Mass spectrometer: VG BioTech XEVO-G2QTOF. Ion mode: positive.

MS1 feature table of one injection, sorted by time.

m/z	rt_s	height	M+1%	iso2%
198.065	62	4.3e2	-	-
141.961	62	2.8e2	-	-
503.154	62	2.8e2	-	-
263.016	63	5.7e2	11	-
233.064	64	3.1e2	-	-
169.036	64	2.7e2	-	-
189.039	64	3.2e2	-	-
157.013	64	2.8e2	-	-
230.990	64	4.9e2	-	-
175.025	64	6.0e2	-	-
162.022	64	3.4e2	-	-
212.060	64	5.0e2	-	-
147.080	64	5.3e2	-	-
147.076	65	5.6e2	-	-
131.031	65	2.8e2	-	-
196.044	65	5.3e2	-	-
141.018	65	3.0e2	-	-
233.062	65	2.8e2	-	-
396.053	65	4.1e2	-	-
172.975	65	2.9e2	-	-
310.084	65	4.3e2	-	-
177.038	65	2.9e2	-	-
381.085	66	6.4e2	-	-
358.098	66	3.5e2	-	-
310.089	66	4.3e2	-	-
133.060	66	3.6e2	-	-
148.061	66	3.6e2	-	-
141.957	66	3.8e2	-	-
230.992	66	5.8e2	-	-
169.036	67	2.9e2	-	-
162.020	67	3.4e2	-	-
172.977	67	3.0e2	-	-
175.024	67	6.4e2	13	-
131.034	67	5.7e2	-	-
381.073	67	2.8e2	-	-
148.060	68	2.7e2	-	-
212.058	68	3.7e2	-	-
263.015	68	3.4e2	-	-
131.032	68	4.5e2	8	-
381.079	68	3.2e2	-	-
346.046	68	3.6e2	-	-
263.090	68	2.9e2	-	-
131.036	68	3.8e2	-	-
133.059	68	3.2e2	-	-
162.022	69	3.1e2	-	-
233.064	69	3.4e2	-	-
263.086	69	2.8e2	-	-
196.044	69	4.0e2	-	-
263.021	69	2.8e2	-	-
309.099	70	5.8e2	-	-
310.088	70	4.2e2	-	-
346.046	70	3.3e2	-	-
263.091	70	3.0e2	-	-
212.059	70	4.8e2	-	-
162.018	70	3.2e2	-	-
177.042	71	2.9e2	-	-
129.018	71	3.4e2	-	-
230.991	71	4.0e2	-	-
157.014	71	3.0e2	-	-
263.016	71	3.0e2	-	-
133.062	71	3.8e2	-	-
196.047	71	3.7e2	-	-
233.060	71	3.0e2	-	-
141.021	72	4.2e2	-	-
189.039	72	3.1e2	-	-
169.035	72	2.9e2	-	-
230.994	72	3.0e2	-	-
177.043	72	3.1e2	-	-
233.058	72	3.3e2	-	-
141.017	73	4.0e2	-	-
131.034	73	5.5e2	-	-
230.987	73	3.7e2	-	-
169.036	73	3.9e2	-	-
162.022	74	2.7e2	-	-
177.039	74	5.9e2	-	-
141.018	74	5.0e2	-	-
158.957	75	3.2e2	-	-
233.058	75	2.7e2	-	-
196.045	75	4.3e2	-	-
129.018	75	3.5e2	-	-
358.101	76	2.7e2	-	-
162.023	76	3.1e2	-	-
179.050	77	5.1e2	-	-
196.053	77	5.3e2	-	-
186.954	77	2.9e2	-	-
310.091	77	2.7e2	-	-
175.023	78	3.9e2	-	-
309.090	78	4.6e2	-	-
310.095	79	2.9e2	-	-
250.014	79	3.2e2	-	-
196.047	80	2.9e2	-	-
186.957	80	2.9e2	-	-
358.098	80	2.8e2	-	-
196.066	80	2.9e2	-	-
196.050	80	3.9e2	-	-
309.097	81	4.1e2	-	-
179.047	81	4.3e2	-	-
118.088	82	3.0e2	-	-
196.046	82	4.0e2	-	-
196.063	82	3.1e2	-	-
309.099	82	4.2e2	-	-
396.993	83	3.4e2	-	-
118.032	83	4.4e2	-	-
160.061	83	4.1e2	-	-
344.093	83	4.3e2	-	-
160.058	84	2.8e2	-	-
348.071	84	6.0e2	-	-
162.020	84	3.8e2	-	-
302.131	85	4.0e2	-	-
196.046	85	4.6e2	-	-
310.087	86	5.2e2	-	-
133.031	86	3.0e2	-	-
196.046	87	5.7e2	-	-
196.050	87	5.5e2	-	-
233.061	87	3.9e2	-	-
130.052	88	3.5e2	-	-
133.031	88	3.4e2	-	-
196.066	88	2.6e2	-	-
133.031	89	3.0e2	-	-
196.050	90	3.4e2	-	-
130.968	91	3.0e2	-	-
175.120	92	5.9e2	-	-
130.050	92	3.3e2	-	-
340.080	93	4.0e2	-	-
175.117	93	4.2e2	-	-
130.966	94	2.7e2	-	-
196.045	95	3.9e2	-	-
233.059	96	4.3e2	-	-
159.968	96	3.0e2	-	-
196.045	97	4.1e2	-	-
310.085	97	3.3e2	-	-
358.100	98	3.1e2	-	-
133.059	98	2.7e2	-	-
309.096	98	5.3e2	-	-
175.121	99	5.2e2	-	-
186.956	100	4.1e2	-	-
175.118	101	4.4e2	-	-
130.049	101	4.3e2	-	-
358.097	101	4.2e2	-	-
359.098	103	6.2e2	-	-
664.118	104	4.4e2	-	-
398.051	104	2.6e2	-	-
745.136	104	2.6e2	-	-
130.031	104	6.2e2	-	-
476.008	104	3.6e2	-	-
796.157	104	4.5e2	-	-
175.121	104	4.1e2	-	-
796.141	104	3.8e2	-	-
797.144	104	5.8e2	-	-
325.077	104	5.7e2	-	-
276.003	104	5.2e2	-	-
158.958	104	3.0e2	-	-
398.055	104	2.9e2	-	-
875.108	104	4.8e2	-	-
129.059	104	4.3e2	-	-
928.014	104	4.2e2	60	61
796.133	104	2.9e2	-	-
491.976	104	5.0e2	-	-
129.037	105	5.2e2	-	-
275.998	105	3.1e2	-	-
412.012	105	3.3e2	31	-
769.184	105	2.8e2	-	-
361.099	105	3.6e2	-	-
229.158	105	4.3e2	-	-
796.148	105	3.4e2	-	-
130.034	105	4.3e2	-	-
270.096	106	5.7e2	-	-
164.073	106	3.2e2	-	-
256.131	106	3.6e2	-	-
229.155	106	4.8e2	-	-
256.128	106	4.0e2	-	-
411.019	107	3.0e2	-	-
141.958	107	4.7e2	-	-
186.957	107	3.6e2	-	-
186.954	107	3.5e2	-	-
197.044	107	2.7e2	-	-
124.039	107	3.9e2	-	-
130.967	107	2.9e2	-	-
175.118	108	3.4e2	-	-
190.073	108	3.2e2	-	-
172.061	108	3.1e2	-	-
231.085	108	4.7e2	-	-
277.066	108	2.7e2	-	-
175.122	108	3.1e2	-	-
325.116	109	2.6e2	-	-
307.085	109	4.6e2	-	-
372.114	109	2.8e2	-	-
328.123	109	3.2e2	-	-
261.039	109	4.8e2	-	-
175.120	109	3.9e2	-	-
229.155	109	3.1e2	-	-
147.044	109	4.6e2	-	-
425.068	109	3.1e2	-	-
147.047	110	3.2e2	-	-
109.027	110	3.4e2	-	-
226.126	110	2.7e2	-	-
325.112	110	5.6e2	34	-
236.062	110	4.7e2	-	-
166.074	110	4.2e2	-	-
209.103	110	5.6e2	-	-
